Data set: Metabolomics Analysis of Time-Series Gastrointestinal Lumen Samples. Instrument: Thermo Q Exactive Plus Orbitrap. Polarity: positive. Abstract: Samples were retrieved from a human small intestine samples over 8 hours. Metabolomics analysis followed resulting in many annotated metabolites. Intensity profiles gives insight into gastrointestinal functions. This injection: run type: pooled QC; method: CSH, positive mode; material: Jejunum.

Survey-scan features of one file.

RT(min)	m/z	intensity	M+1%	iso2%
1.88	464.315	2.1e5	42	-
1.89	536.382	7.6e5	32	-
1.89	541.337	7.3e5	28	3
1.89	357.301	3.0e5	28	-
1.89	433.294	2.2e5	27	-
1.89	453.382	2.0e5	-	-
1.89	454.391	1.8e5	-	-
1.89	644.496	1.8e5	-	-
1.90	600.471	1.6e5	-	-
1.90	214.145	3.6e5	-	-
1.90	135.081	1.9e5	-	-
1.91	309.244	2.7e5	24	-
1.91	556.444	2.7e5	31	-
1.92	214.035	5.0e5	-	-
1.92	342.338	2.3e5	-	-
1.93	512.417	2.9e5	31	-
1.93	149.024	1.9e5	-	-
1.94	468.391	3.2e5	30	-
1.94	424.365	3.2e5	18	-
1.95	135.102	4.8e5	-	-
1.95	380.339	2.4e5	13	-
1.95	536.373	1.8e5	-	-
1.95	275.259	1.5e5	-	-
1.96	530.350	4.3e5	42	-
1.96	502.318	1.9e5	35	-
1.96	336.312	1.7e5	-	-
1.96	441.381	1.5e5	20	-
1.98	214.071	1.9e5	-	-
1.98	367.226	1.8e5	-	-
1.99	462.381	1.6e5	-	-
2.01	226.952	4.6e5	-	-
2.01	196.162	1.5e5	-	-
2.02	214.145	3.7e5	-	-
2.02	125.108	1.5e5	-	-
2.02	425.268	6.3e5	24	-
2.02	420.312	2.4e5	-	-
2.03	546.355	1.9e5	30	-
2.03	198.178	1.7e5	-	-
2.04	536.382	3.3e5	25	-
2.04	541.337	2.6e5	35	-
2.05	220.935	3.4e5	-	-
2.05	360.364	1.9e5	33	-
2.05	356.911	2.6e5	-	-
2.06	142.004	3.1e5	-	-
2.07	214.102	7.6e5	-	-
2.07	196.181	1.7e5	-	-
2.08	339.252	1.5e5	-	-
2.08	288.923	6.2e5	-	-
2.09	403.355	3.1e5	23	-
2.09	644.380	2.0e5	40	-
2.10	393.242	6.0e5	25	-
2.10	368.354	5.6e5	25	-
2.10	214.109	2.3e5	-	-
2.10	482.326	1.8e5	20	-
2.11	263.238	5.6e5	20	-
2.12	762.609	1.2e6	49	12
2.12	372.312	6.7e5	23	-
2.12	337.275	4.3e5	23	-
2.12	507.226	4.0e5	25	-
2.12	439.238	4.0e5	22	-
2.12	738.535	2.7e5	-	-
2.12	761.616	2.5e5	-	-
2.12	400.343	1.8e5	-	-
2.12	734.577	1.7e5	65	-
2.12	575.214	2.4e5	-	-
2.12	196.180	2.2e5	-	-
2.13	214.068	1.7e5	-	-
2.14	198.177	2.4e5	-	-
2.14	396.312	1.8e5	-	-
2.15	135.102	4.7e5	-	-
2.15	417.242	1.9e5	-	-
2.15	278.894	2.2e5	-	-
2.15	216.924	1.8e5	-	-
2.17	214.145	4.9e5	-	-
2.17	188.055	1.8e5	-	-
2.18	214.033	5.2e5	-	-
2.18	135.102	4.3e5	-	-
2.18	300.291	2.3e5	24	-
2.18	403.355	4.3e5	30	-
2.19	214.151	3.8e5	-	-
2.19	550.389	1.7e5	-	-
2.20	149.024	2.3e5	-	-
2.20	407.271	1.6e5	-	-
2.21	469.279	3.2e5	-	-
2.21	464.324	2.9e5	-	-
2.21	492.354	4.1e5	-	-
2.22	614.343	1.1e6	28	6
2.22	562.330	6.3e5	27	-
2.22	1069.721	3.4e5	57	-
2.22	808.038	2.6e5	88	-
2.22	486.380	2.4e5	-	-
2.22	151.097	2.1e5	-	-
2.22	506.365	1.9e5	-	-
2.22	744.301	1.9e5	-	-
2.22	507.367	1.7e5	-	-
2.23	131.341	5.6e5	-	-
2.23	1047.740	5.1e5	52	-
2.23	734.577	4.1e5	-	-
2.23	214.106	3.9e5	-	-
2.23	131.345	3.6e5	-	-
2.23	439.238	3.3e5	15	-
2.23	761.514	2.3e5	58	-
2.23	136.586	2.1e5	-	-
2.23	738.536	2.1e5	-	-
2.23	575.214	1.9e5	-	-
2.23	184.074	1.9e5	-	-
2.23	304.177	1.7e5	-	-
2.24	762.609	1.1e6	44	7
2.24	337.275	8.7e5	25	-
2.24	739.533	8.4e5	49	-
2.24	245.227	6.2e5	29	-
2.24	400.343	5.5e5	33	-
2.24	442.355	5.0e5	34	-
2.24	604.314	4.5e5	33	43
2.24	445.255	4.2e5	29	-
2.24	474.393	3.7e5	38	-
2.24	682.332	3.7e5	31	-
2.24	608.325	3.5e5	-	-
2.24	507.227	3.0e5	-	-
2.24	429.334	2.9e5	-	-
2.24	333.241	2.5e5	-	-
2.24	761.612	2.3e5	-	-
2.24	543.347	2.2e5	-	-
2.24	446.329	1.9e5	-	-
2.24	750.318	1.6e5	-	-
2.24	676.313	1.5e5	33	-
2.24	525.150	1.5e5	-	-
2.25	451.316	4.8e5	20	-
2.25	403.355	3.5e5	-	-
2.25	393.242	3.4e5	34	-
2.25	398.328	5.9e5	25	-
2.25	214.032	5.2e5	-	-
2.25	426.360	2.9e5	18	-
2.25	672.302	1.7e5	-	-
2.25	470.386	1.4e5	-	-
2.27	360.364	8.8e5	34	-
2.27	279.233	3.2e5	-	-
2.27	214.958	1.6e5	-	-
2.27	412.380	1.6e5	-	-
2.28	259.149	7.9e5	-	-
2.28	214.035	5.3e5	-	-
2.28	526.290	4.5e5	32	-
2.28	398.364	2.3e5	-	-
2.28	521.143	1.9e5	-	-
2.28	317.180	1.7e5	-	-
2.28	658.513	1.5e5	-	-
2.28	504.308	7.9e5	32	-
2.28	236.169	3.3e5	-	-
2.28	131.163	2.4e5	-	-
2.28	385.168	2.2e5	14	-
2.28	453.155	2.2e5	-	-
2.29	460.271	1.9e5	-	-
2.30	614.486	1.7e5	42	-
2.31	135.102	4.6e5	9	-
2.31	214.071	2.3e5	-	-
2.32	214.030	3.2e5	-	-
2.32	570.460	2.0e5	31	-
2.33	196.181	1.6e5	-	-
2.34	358.369	2.1e5	27	-
2.34	526.433	2.1e5	33	-
2.35	142.004	2.9e5	-	-
2.35	380.279	2.0e5	-	-
2.35	200.165	1.6e5	-	-
2.35	403.355	7.1e5	25	-
2.35	650.442	2.1e5	43	-
2.35	482.407	2.0e5	18	-
2.35	252.047	1.5e5	-	-
2.36	492.355	2.8e5	33	-
2.36	464.324	2.2e5	32	-
2.36	469.279	1.8e5	14	-
2.36	196.160	1.5e5	-	-
2.37	139.124	6.2e5	-	-
2.37	438.381	1.6e5	-	-
2.38	550.389	1.0e6	30	-
2.38	451.316	5.1e5	27	-
2.38	429.334	2.1e5	32	-
2.38	214.146	5.0e5	-	-
2.38	474.392	2.0e5	31	-
2.39	214.081	1.0e6	-	-
2.39	326.307	5.3e5	18	-
2.39	256.264	2.1e5	-	-
2.39	435.373	1.7e5	23	36
2.39	196.162	1.7e5	-	-
2.39	390.315	1.6e5	19	19
2.39	370.299	1.4e5	-	-
2.40	428.375	6.6e5	20	-
2.41	369.385	3.7e5	21	-
2.41	196.180	1.4e5	-	-
2.42	365.268	3.7e5	22	-
2.45	385.381	2.7e5	27	-
2.45	626.429	5.7e5	42	14
2.46	142.004	2.8e5	-	-
2.46	188.055	1.9e5	-	-
2.46	346.882	1.7e5	-	-
2.46	196.180	1.5e5	-	-
2.47	214.151	3.4e5	-	-
2.47	270.280	2.6e5	-	-
2.47	362.928	1.5e5	-	-
2.48	220.935	3.3e5	-	-
2.48	187.062	2.3e5	-	-
